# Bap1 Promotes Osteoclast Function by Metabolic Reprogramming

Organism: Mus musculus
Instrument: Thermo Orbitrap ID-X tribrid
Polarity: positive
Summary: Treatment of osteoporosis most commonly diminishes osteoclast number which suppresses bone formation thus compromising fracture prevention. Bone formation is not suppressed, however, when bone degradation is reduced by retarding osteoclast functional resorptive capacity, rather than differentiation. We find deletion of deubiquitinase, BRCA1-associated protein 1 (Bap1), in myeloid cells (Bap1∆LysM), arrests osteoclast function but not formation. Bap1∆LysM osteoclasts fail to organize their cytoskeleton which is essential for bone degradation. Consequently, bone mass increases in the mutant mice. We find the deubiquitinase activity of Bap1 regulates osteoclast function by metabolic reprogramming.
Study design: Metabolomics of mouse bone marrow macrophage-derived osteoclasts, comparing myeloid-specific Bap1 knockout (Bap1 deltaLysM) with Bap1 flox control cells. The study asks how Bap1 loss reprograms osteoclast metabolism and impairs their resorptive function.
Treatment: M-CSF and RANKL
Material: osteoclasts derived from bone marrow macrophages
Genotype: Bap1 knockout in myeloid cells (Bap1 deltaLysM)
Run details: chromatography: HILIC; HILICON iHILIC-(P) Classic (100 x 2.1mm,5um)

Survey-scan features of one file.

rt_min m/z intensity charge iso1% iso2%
5.25 535.266 2.3e4 - - -
5.25 174.160 2.1e4 - - -
5.25 911.424 1.9e4 - - -
5.25 152.082 1.9e4 - - -
5.25 288.192 1.8e4 - - -
5.25 516.930 1.8e4 - - -
5.25 146.122 1.7e4 - - -
5.25 485.277 1.6e4 - - -
5.25 114.055 1.6e4 - - -
5.25 342.073 1.5e4 - - -
5.25 428.287 1.5e4 - - -
5.25 115.075 1.3e4 - - -
5.25 188.128 9.2e3 - - -
5.28 370.091 9.6e4 - - -
5.28 190.977 4.1e4 - - -
5.28 403.212 4.1e4 - - -
5.28 217.155 3.4e4 - - -
5.28 233.113 3.2e4 - - -
5.28 344.926 3.1e4 - - -
5.28 564.816 1.7e4 - - -
5.28 380.938 1.7e4 - - -
5.28 101.060 1.3e4 - - -
5.31 385.256 4.8e4 - - -
5.31 228.196 3.3e4 - - -
5.31 586.790 2.4e4 - - -
5.31 106.053 2.3e4 - - -
5.31 169.097 1.5e4 - - -
5.31 317.218 1.3e4 - - -
5.31 139.095 1.2e4 - - -
5.34 116.143 1.0e5 - - -
5.34 123.080 7.0e4 - - -
5.34 302.136 6.8e4 - - -
5.34 186.160 6.2e4 - - -
5.34 464.256 3.6e4 - - -
5.34 342.166 2.9e4 - - -
5.34 126.066 2.7e4 - - -
5.34 122.071 2.3e4 - - -
5.34 430.277 2.1e4 - - -
5.34 172.116 1.9e4 - - -
5.34 200.049 1.9e4 - - -
5.34 210.113 1.9e4 - - -
5.34 161.092 1.8e4 - - -
5.34 358.126 1.6e4 - - -
5.34 414.271 1.4e4 - - -
5.34 99.044 1.2e4 - - -
5.34 146.027 1.2e4 - - -
5.34 576.897 1.1e4 - - -
5.34 95.085 1.1e4 - - -
5.34 347.156 9.1e3 - - -
5.37 236.059 1.5e5 - - -
5.37 882.892 1.3e5 2 133 -
5.37 146.980 1.2e5 - - -
5.37 402.271 1.0e5 1 19 -
5.37 194.085 8.7e4 - - -
5.37 614.346 7.8e4 3 97 -
5.37 371.102 5.7e4 - - -
5.37 447.237 5.0e4 2 34 -
5.37 192.033 4.7e4 - - -
5.37 364.117 4.4e4 - - -
5.37 148.097 4.4e4 - - -
5.37 132.066 3.6e4 - - -
5.37 156.102 3.5e4 - - -
5.37 585.288 3.4e4 - - -
5.37 413.124 3.1e4 - - -
5.37 234.077 3.0e4 - - -
5.37 555.289 2.9e4 - - -
5.37 103.131 2.5e4 - - -
5.37 359.156 2.5e4 - - -
5.37 605.011 1.9e4 - - -
5.37 230.122 1.7e4 - - -
5.37 680.480 1.7e4 - - -
5.37 706.837 1.6e4 2 67 -
5.37 169.086 1.6e4 - - -
5.37 130.086 1.4e4 - - -
5.37 190.053 1.4e4 - - -
5.37 215.103 1.3e4 - - -
5.37 418.266 1.1e4 - - -
5.37 444.282 1.0e4 - - -
5.37 338.342 9.6e3 - - -
5.37 186.113 9.2e3 - - -
5.37 143.118 8.2e3 - - -
5.40 388.255 8.5e4 1 13 -
5.40 645.393 6.2e4 1 28 -
5.40 385.220 5.7e4 - - -
5.40 336.086 3.7e4 - - -
5.40 357.213 3.5e4 - - -
5.40 502.270 2.9e4 2 47 -
5.40 97.065 2.6e4 - - -
5.40 206.048 2.5e4 - - -
5.40 247.129 2.3e4 - - -
5.40 233.915 2.3e4 - - -
5.40 131.082 2.2e4 - - -
5.40 241.658 2.0e4 - - -
5.40 151.054 1.9e4 - - -
5.40 134.071 1.6e4 - - -
5.40 112.051 1.6e4 - - -
5.40 120.056 1.5e4 - - -
5.40 132.077 1.2e4 - - -
5.40 191.104 1.1e4 - - -
5.40 105.070 1.0e4 - - -
5.40 127.087 9.9e3 - - -
5.43 380.112 1.7e4 - - -
5.45 148.004 9.9e4 - - -
5.45 286.140 5.9e4 - - -
5.45 488.044 5.9e4 - - -
5.45 232.082 3.5e4 - - -
5.45 501.303 3.2e4 - - -
5.45 738.074 2.9e4 - - -
5.45 613.059 2.5e4 - - -
5.45 381.213 1.7e4 - - -
5.48 375.235 1.4e5 1 12 -
5.48 523.048 8.6e4 - - -
5.48 727.027 3.9e4 3 108 -
5.48 265.158 3.1e4 - - -
5.48 475.287 2.9e4 - - -
5.48 247.048 2.5e4 - - -
5.48 112.076 2.5e4 - - -
5.48 273.019 2.1e4 - - -
5.48 316.070 2.1e4 - - -
5.48 318.166 1.9e4 - - -
5.51 398.033 7.3e4 - - -
5.51 504.285 5.5e4 2 59 -
5.51 251.044 4.7e4 - - -
5.51 630.073 4.1e4 - - -
5.51 520.088 4.0e4 - - -
5.51 822.616 2.3e4 - - -
5.54 768.122 1.2e5 1 26 23
5.54 446.272 1.2e5 1 18 -
5.54 697.101 1.2e5 1 71 -
5.54 143.049 8.4e4 - - -
5.54 643.108 5.9e4 - - -
5.54 387.089 5.9e4 - - -
5.54 69.565 5.6e4 - - -
5.54 822.116 5.4e4 1 78 -
5.54 69.564 5.4e4 - - -
5.54 759.609 5.2e4 2 66 -
5.54 648.063 4.0e4 - - -
5.54 347.229 2.9e4 - - -
5.54 378.206 2.9e4 - - -
5.54 768.624 2.6e4 2 123 -
5.54 525.044 2.2e4 - - -
5.54 815.103 1.8e4 - - -
5.54 110.007 1.2e4 - - -
5.54 587.139 1.1e4 - - -
5.57 620.125 1.3e5 - - -
5.57 127.019 9.0e4 - - -
5.57 252.036 6.9e4 - - -
5.57 773.078 6.8e4 - - -
5.57 813.602 6.6e4 1 75 -
5.57 893.136 5.2e4 1 35 -
5.57 505.058 4.6e4 - - -
5.57 697.603 4.4e4 1 57 -
5.57 126.016 4.3e4 - - -
5.57 306.689 4.0e4 - - -
5.57 598.306 4.0e4 2 59 -
5.57 884.623 3.7e4 - - -
5.57 390.108 3.4e4 - - -
5.57 126.031 3.4e4 - - -
5.57 393.078 2.2e4 - - -
5.57 251.046 2.2e4 - - -
5.57 174.077 2.1e4 - - -
5.57 775.073 2.0e4 - - -
5.57 644.820 1.9e4 - - -
5.57 699.579 1.8e4 - - -
5.57 343.203 1.6e4 - - -
5.57 80.964 1.0e4 - - -
5.60 245.080 1.5e5 - - -
5.60 745.140 1.3e5 - - -
5.60 126.028 8.0e4 - - -
5.60 428.262 7.0e4 - - -
5.60 359.204 6.7e4 - - -
5.60 602.351 3.9e4 - - -
5.60 126.032 2.4e4 - - -
5.63 129.066 9.8e4 - - -
5.65 95.060 5.5e4 - - -
5.65 188.103 5.2e4 - - -
5.65 457.756 3.6e4 - - -
5.65 285.169 2.5e4 - - -
5.65 204.087 1.8e4 - - -
5.65 97.065 1.8e4 - - -
5.68 185.165 1.3e5 - - -
5.68 251.070 1.2e5 - - -
5.68 213.098 1.0e5 - - -
5.68 945.163 6.8e4 - - -
5.68 384.150 6.4e4 - - -
5.68 186.124 5.9e4 - - -
5.68 260.197 5.9e4 - - -
5.68 616.330 5.3e4 - - -
5.68 348.094 4.2e4 - - -
5.68 517.121 3.5e4 - - -
5.68 125.107 3.3e4 - - -
5.68 119.035 2.9e4 - - -
5.68 378.224 2.9e4 - - -
5.68 222.097 2.8e4 - - -
5.68 142.086 2.7e4 - - -
5.68 298.097 2.6e4 - - -
5.68 126.066 2.1e4 - - -
5.68 288.203 2.0e4 - - -
5.68 113.071 2.0e4 - - -
5.68 145.134 1.9e4 - - -
5.68 97.027 1.8e4 - - -
5.71 124.087 1.4e5 - - -
5.71 497.278 1.2e5 2 58 -
5.71 88.112 1.2e5 - - -
5.71 176.093 9.3e4 - - -
5.71 541.148 7.6e4 - - -
5.71 87.018 7.5e4 - - -
5.71 87.017 7.4e4 - - -
5.71 495.067 6.4e4 - - -
5.71 416.262 5.5e4 - - -
5.71 278.160 4.6e4 - - -
5.71 389.104 4.5e4 - - -
5.71 268.103 4.4e4 - - -
5.71 174.087 3.3e4 - - -
5.71 133.064 2.9e4 - - -
5.71 365.726 2.7e4 - - -
5.71 366.140 2.7e4 - - -
5.71 142.061 2.6e4 - - -
5.71 374.067 2.5e4 - - -
5.71 120.081 2.3e4 - - -
5.71 111.055 2.1e4 - - -
5.71 182.190 1.9e4 - - -
5.71 139.095 1.7e4 - - -
5.71 202.078 2.0e3 - - -
5.74 348.086 1.4e5 - - -
5.74 345.225 9.2e4 - - -
5.74 295.060 6.8e4 - - -
5.74 318.300 4.5e4 - - -
5.74 637.136 4.1e4 - - -
5.74 452.044 3.5e4 - - -
5.74 389.214 3.0e4 - - -
5.74 214.144 2.7e4 - - -
5.74 374.240 2.5e4 - - -
5.74 276.196 1.7e4 - - -
5.74 160.133 1.7e4 - - -
5.74 252.144 1.3e4 - - -
5.77 378.177 1.4e5 1 21 -
5.77 86.060 7.3e4 - - -
5.77 673.172 5.8e4 - - -
5.77 317.218 5.1e4 - - -
5.77 371.240 3.7e4 - - -
5.77 151.087 1.5e4 - - -
5.79 110.071 1.1e5 - - -
5.79 230.096 9.9e4 - - -
5.79 160.108 5.5e4 - - -
5.79 679.389 3.0e4 - - -
5.82 90.091 1.1e5 - - -
5.82 138.066 6.4e4 - - -
5.85 473.161 1.7e5 - - -
5.85 308.087 1.6e5 1 33 30
5.85 330.073 1.5e5 - - -
5.85 148.064 1.2e5 - - -
5.85 179.048 8.2e4 - - -
5.85 148.065 6.5e4 - - -
5.88 132.071 1.6e5 - - -
5.88 615.175 1.5e5 - - -
5.88 479.140 1.3e5 - - -
5.88 87.055 1.0e5 - - -
5.88 605.173 7.8e4 - - -
5.88 132.031 6.7e4 - - -
5.88 233.059 4.4e4 - - -
5.91 132.084 1.5e5 - - -
5.91 132.090 8.7e4 - - -
5.91 132.123 6.7e4 - - -
5.91 132.063 4.8e4 - - -
5.91 132.095 4.8e4 - - -
5.91 132.113 3.5e4 - - -
5.94 184.073 1.2e5 - - -
5.94 283.110 1.0e5 - - -
5.94 361.088 9.9e4 - - -
5.94 439.160 9.6e4 - - -
5.94 565.194 9.1e4 - - -
5.94 115.050 8.9e4 - - -
5.94 264.144 6.4e4 - - -
5.94 520.249 5.9e4 - - -
5.94 282.120 5.6e4 - - -
5.94 87.079 3.7e4 - - -
5.94 93.045 3.3e4 - - -
5.96 173.480 1.6e5 - - -
5.96 258.102 1.6e5 - - -
5.96 258.120 1.3e5 - - -
5.96 259.107 1.2e5 - - -
5.96 635.101 1.2e5 - - -
5.96 132.088 7.8e4 - - -
5.96 132.062 5.1e4 - - -
5.96 131.624 3.9e4 - - -
5.99 560.340 1.4e5 1 25 -
5.99 92.017 1.3e5 - - -
5.99 150.112 1.0e5 - - -
5.99 112.023 6.7e4 - - -
5.99 244.153 6.5e4 - - -
5.99 132.040 3.7e4 - - -
6.02 83.060 9.5e4 - - -
6.02 343.164 6.2e4 - - -
6.05 118.123 7.6e4 - - -
6.05 336.087 6.8e4 - - -
6.05 810.132 3.8e4 - - -
6.05 310.113 3.7e4 - - -
6.05 95.060 3.5e4 - - -
6.08 570.325 1.4e5 - - -
6.08 743.086 7.5e4 3 98 -
6.08 304.300 3.4e4 - - -
6.08 130.069 3.4e4 - - -
6.08 206.127 2.8e4 - - -
6.08 415.211 2.4e4 - - -
6.11 116.034 1.6e5 - - -
6.11 604.385 1.4e5 1 31 -
6.11 411.247 3.5e4 - - -
6.11 570.337 3.2e4 - - -
6.11 113.107 2.5e4 - - -
6.14 217.130 1.4e5 - - -
6.14 74.024 1.1e5 - - -
6.14 147.081 9.2e4 - - -
6.14 242.077 8.4e4 - - -
6.14 686.099 8.4e4 1 29 -
6.14 148.073 7.8e4 - - -
6.14 285.672 6.4e4 2 38 -
6.14 282.064 5.3e4 - - -
6.14 454.278 3.5e4 - - -
6.14 245.113 2.9e4 - - -
6.14 274.069 2.9e4 - - -
6.14 561.778 2.6e4 - - -
6.14 107.060 2.3e4 - - -
6.14 131.047 2.1e4 - - -
6.14 169.058 2.0e4 - - -
6.14 358.164 1.6e4 - - -
6.14 114.068 1.5e4 - - -
6.17 147.080 1.6e5 - - -
6.17 130.053 1.1e5 - - -
6.17 73.791 1.1e5 - - -
6.17 130.053 1.0e5 - - -
6.17 627.358 9.5e4 1 30 -
6.17 73.790 9.0e4 - - -
6.17 314.182 7.6e4 2 43 -
6.17 125.071 3.9e4 - - -
6.17 189.123 3.5e4 - - -
6.17 147.082 3.5e4 - - -
6.17 227.642 3.4e4 - - -
6.17 293.146 3.1e4 - - -
6.17 616.367 2.3e4 - - -
6.17 542.069 2.0e4 - - -
6.20 306.130 9.4e4 - - -
6.20 357.225 8.2e4 - - -
6.20 219.097 6.0e4 - - -
6.20 476.161 4.3e4 - - -
6.20 247.167 3.9e4 - - -
6.20 473.120 3.1e4 - - -
6.20 162.076 2.9e4 - - -
6.20 151.096 2.1e4 - - -
6.23 367.150 1.4e5 1 21 -
6.23 360.150 5.8e4 - - -
6.23 214.091 5.0e4 - - -
6.23 365.105 4.4e4 - - -
6.23 572.331 2.5e4 - - -
6.23 128.082 2.4e4 - - -
6.23 427.139 2.2e4 - - -
6.23 260.172 1.0e4 - - -
6.26 168.044 7.2e4 - - -
6.26 176.093 5.3e4 - - -
6.26 72.044 5.2e4 - - -
6.26 414.246 3.6e4 - - -
6.26 227.187 3.0e4 - - -
6.26 235.092 2.5e4 - - -
6.26 637.365 2.0e4 - - -
6.26 315.203 2.0e4 - - -
6.26 714.390 1.8e4 - - -
6.26 330.073 1.4e4 - - -
6.26 118.065 1.4e4 - - -
6.29 405.209 1.2e5 1 13 -
6.29 146.118 9.6e4 - - -
6.29 286.158 5.0e4 - - -
6.29 117.066 4.8e4 - - -
6.29 173.021 4.0e4 - - -
6.29 160.108 3.7e4 - - -
6.29 69.033 2.4e4 - - -
6.29 393.161 2.3e4 - - -
6.29 416.251 2.1e4 - - -
6.29 274.103 2.1e4 - - -
6.29 386.240 2.1e4 - - -
6.29 345.213 1.9e4 - - -
6.29 176.103 1.6e4 - - -
6.29 373.220 1.6e4 - - -
6.29 110.060 1.4e4 - - -
6.32 184.079 1.0e5 - - -
6.32 194.085 7.1e4 - - -
6.32 112.051 4.8e4 - - -
6.32 339.108 4.5e4 - - -
6.32 184.081 4.3e4 - - -
6.32 194.102 2.7e4 - - -
6.32 348.177 2.6e4 - - -
6.32 195.123 1.9e4 - - -
6.32 133.063 1.9e4 - - -
6.32 571.309 1.7e4 - - -
6.32 360.224 1.6e4 - - -
6.32 404.250 1.4e4 - - -
6.32 87.045 1.0e4 - - -
6.32 430.223 9.1e3 - - -
6.35 86.096 6.6e4 - - -
6.35 125.000 6.6e4 - - -
6.35 414.091 6.5e4 - - -
